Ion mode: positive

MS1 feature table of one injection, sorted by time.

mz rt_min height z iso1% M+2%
502.819 3.85 6.8e3 - - -
509.555 3.85 6.6e3 - - -
502.567 3.85 6.5e3 2 55 -
503.806 3.85 6.5e3 - - -
866.872 3.86 8.9e3 - - -
279.092 3.86 8.8e3 - - -
684.431 3.86 2.1e4 3 105 -
519.068 3.86 1.8e4 2 60 -
518.081 3.86 1.7e4 - - -
519.319 3.86 1.6e4 - - -
517.836 3.86 1.6e4 2 64 -
686.082 3.86 1.2e4 3 94 -
648.846 3.86 1.0e4 - - -
520.312 3.86 8.7e3 - - -
867.068 3.86 8.3e3 - - -
648.680 3.86 8.0e3 3 88 -
514.815 3.86 7.4e3 2 52 -
513.825 3.86 7.2e3 - - -
393.222 3.86 6.6e3 - - -
515.064 3.86 6.2e3 - - -
648.854 3.87 8.6e3 - - -
778.414 3.87 6.7e3 - - -
530.326 3.87 2.0e4 - - -
529.091 3.87 1.9e4 - - -
528.838 3.87 1.9e4 2 60 -
699.107 3.87 1.9e4 3 98 -
786.597 3.87 6.7e3 - - -
524.829 3.87 6.7e3 - - -
906.481 3.87 6.5e3 3 183 -
530.074 3.88 1.8e4 2 60 -
700.757 3.88 1.1e4 3 107 -
524.583 3.88 7.6e3 2 47 -
714.666 3.88 7.2e3 - - -
526.070 3.88 6.4e3 - - -
714.801 3.88 1.2e4 - - -
714.948 3.88 1.1e4 - - -
833.768 3.88 9.9e3 - - -
531.571 3.88 9.6e3 - - -
715.092 3.88 9.2e3 3 124 -
539.847 3.89 2.1e4 2 62 -
540.097 3.89 2.1e4 - - -
541.333 3.89 2.1e4 - - -
541.083 3.89 1.9e4 2 64 -
713.780 3.89 1.7e4 3 107 -
542.325 3.89 9.7e3 - - -
542.573 3.89 9.4e3 - - -
535.842 3.89 7.5e3 - - -
124.086 3.89 6.3e3 - - -
833.599 3.89 6.1e3 3 124 -
552.343 3.90 2.4e4 - - -
551.103 3.90 2.3e4 - - -
552.089 3.90 2.3e4 2 62 -
550.853 3.90 2.1e4 2 71 -
728.455 3.90 1.5e4 3 105 -
730.107 3.90 1.0e4 3 103 -
546.845 3.90 7.9e3 - - -
551.604 3.90 6.4e3 - - -
553.585 3.90 1.1e4 - - -
546.596 3.90 6.9e3 2 70 -
562.110 3.91 2.8e4 - - -
563.348 3.91 2.7e4 - - -
561.858 3.91 2.4e4 2 76 -
563.100 3.91 2.4e4 2 69 -
743.130 3.91 1.4e4 3 115 -
564.335 3.91 1.1e4 2 62 -
744.784 3.91 9.1e3 3 98 -
557.849 3.91 7.6e3 - - -
563.848 3.91 7.4e3 - - -
557.601 3.91 7.2e3 2 58 -
564.588 3.91 1.1e4 - - -
562.609 3.91 7.7e3 - - -
574.353 3.92 3.1e4 - - -
573.118 3.92 3.1e4 - - -
574.105 3.92 2.5e4 2 67 -
757.805 3.92 1.3e4 3 117 -
575.344 3.92 1.1e4 2 71 -
759.795 3.92 8.9e3 3 86 -
573.617 3.92 8.2e3 - - -
574.854 3.92 7.5e3 - - -
568.609 3.92 6.9e3 - - -
572.864 3.93 2.5e4 2 87 -
575.598 3.93 1.2e4 - - -
568.857 3.93 8.4e3 - - -
782.564 3.93 8.3e3 1 52 -
570.096 3.93 6.1e3 - - -
584.122 3.93 3.2e4 - - -
585.361 3.93 2.9e4 - - -
583.873 3.93 2.3e4 2 89 -
579.866 3.93 8.6e3 - - -
774.133 3.93 8.0e3 3 117 -
579.611 3.93 7.6e3 2 74 -
760.582 3.94 2.8e4 - - -
585.113 3.94 2.3e4 - - -
772.480 3.94 1.3e4 3 115 -
586.350 3.94 1.1e4 2 71 -
584.624 3.94 8.4e3 - - -
585.859 3.94 7.5e3 - - -
908.994 3.94 7.1e3 - - -
595.128 3.94 3.6e4 - - -
596.367 3.94 3.1e4 - - -
594.879 3.94 2.6e4 2 93 -
787.157 3.94 1.1e4 3 125 -
595.630 3.94 1.0e4 - - -
596.869 3.94 8.8e3 - - -
590.870 3.94 8.3e3 - - -
788.811 3.94 8.2e3 3 109 -
908.751 3.94 7.5e3 - - -
590.620 3.94 7.0e3 2 82 -
596.117 3.95 2.6e4 2 77 -
597.613 3.95 1.3e4 - - -
597.359 3.95 1.1e4 - - -
399.769 3.95 9.1e3 - - -
605.886 3.95 3.2e4 2 76 -
607.373 3.95 3.1e4 - - -
607.625 3.95 2.1e4 - - -
606.635 3.95 1.1e4 - - -
607.876 3.95 9.8e3 - - -
601.880 3.95 9.4e3 - - -
803.821 3.95 9.1e3 - - -
601.626 3.95 6.7e3 2 69 -
606.137 3.96 3.2e4 - - -
801.828 3.96 1.1e4 3 135 -
612.888 3.96 9.3e3 - - -
617.142 3.96 4.1e4 - - -
618.383 3.96 3.6e4 - - -
616.889 3.96 3.0e4 2 87 -
618.130 3.96 2.7e4 2 91 -
617.646 3.96 1.4e4 - - -
816.507 3.96 1.3e4 3 106 -
619.375 3.96 1.2e4 2 88 -
618.882 3.96 1.1e4 - - -
818.493 3.96 9.9e3 - - -
612.636 3.96 6.9e3 - - -
629.390 3.97 3.3e4 - - -
619.622 3.97 1.5e4 - - -
623.893 3.97 9.8e3 - - -
628.150 3.97 4.1e4 - - -
627.894 3.97 2.9e4 2 95 -
629.135 3.97 2.7e4 2 84 -
628.652 3.97 1.4e4 - - -
507.116 3.97 1.2e4 - - -
629.888 3.97 1.2e4 - - -
831.184 3.97 1.1e4 3 139 -
506.914 3.97 9.5e3 - - -
630.879 3.97 9.3e3 - - -
832.832 3.97 8.7e3 3 104 -
508.106 3.97 8.5e3 - - -
506.128 3.97 8.2e3 - - -
507.905 3.97 7.9e3 - - -
503.710 3.97 7.7e3 - - -
507.319 3.97 7.5e3 - - -
623.636 3.97 7.2e3 2 80 -
630.634 3.98 1.5e4 - - -
639.658 3.98 1.5e4 - - -
512.515 3.98 9.0e3 - - -
639.156 3.98 4.3e4 - - -
640.394 3.98 3.8e4 - - -
638.904 3.98 3.2e4 2 90 -
640.141 3.98 2.9e4 2 93 -
515.921 3.98 2.0e4 - - -
641.640 3.98 1.6e4 - - -
515.719 3.98 1.5e4 - - -
845.860 3.98 1.5e4 3 115 -
641.387 3.98 1.3e4 - - -
516.915 3.98 1.3e4 - - -
514.932 3.98 1.2e4 - - -
516.122 3.98 1.2e4 - - -
640.895 3.98 1.1e4 - - -
634.897 3.98 1.0e4 - - -
847.510 3.98 1.0e4 3 114 -
514.731 3.98 8.7e3 - - -
517.117 3.98 8.1e3 - - -
515.132 3.98 7.7e3 - - -
634.645 3.98 6.8e3 2 93 -
511.525 3.98 6.8e3 - - -
512.313 3.98 6.8e3 - - -
650.162 3.99 4.8e4 - - -
649.911 3.99 3.3e4 2 97 -
651.152 3.99 3.1e4 2 91 -
523.738 3.99 2.0e4 - - -
524.929 3.99 1.7e4 - - -
525.718 3.99 1.6e4 - - -
650.662 3.99 1.6e4 - - -
860.533 3.99 1.6e4 3 118 -
651.903 3.99 1.3e4 - - -
525.922 3.99 1.2e4 - - -
523.938 3.99 1.1e4 - - -
862.186 3.99 1.1e4 3 115 -
645.904 3.99 1.1e4 - - -
521.522 3.99 8.2e3 - - -
525.130 3.99 6.1e3 - - -
651.398 3.99 3.9e4 1 37 -
524.527 3.99 2.3e4 - - -
523.534 3.99 1.3e4 - - -
652.899 3.99 1.3e4 - - -
786.599 3.99 8.5e3 - - -
520.132 3.99 7.2e3 - - -
646.160 3.99 6.7e3 - - -
661.170 4.00 5.8e4 - - -
662.406 4.00 5.2e4 - - -
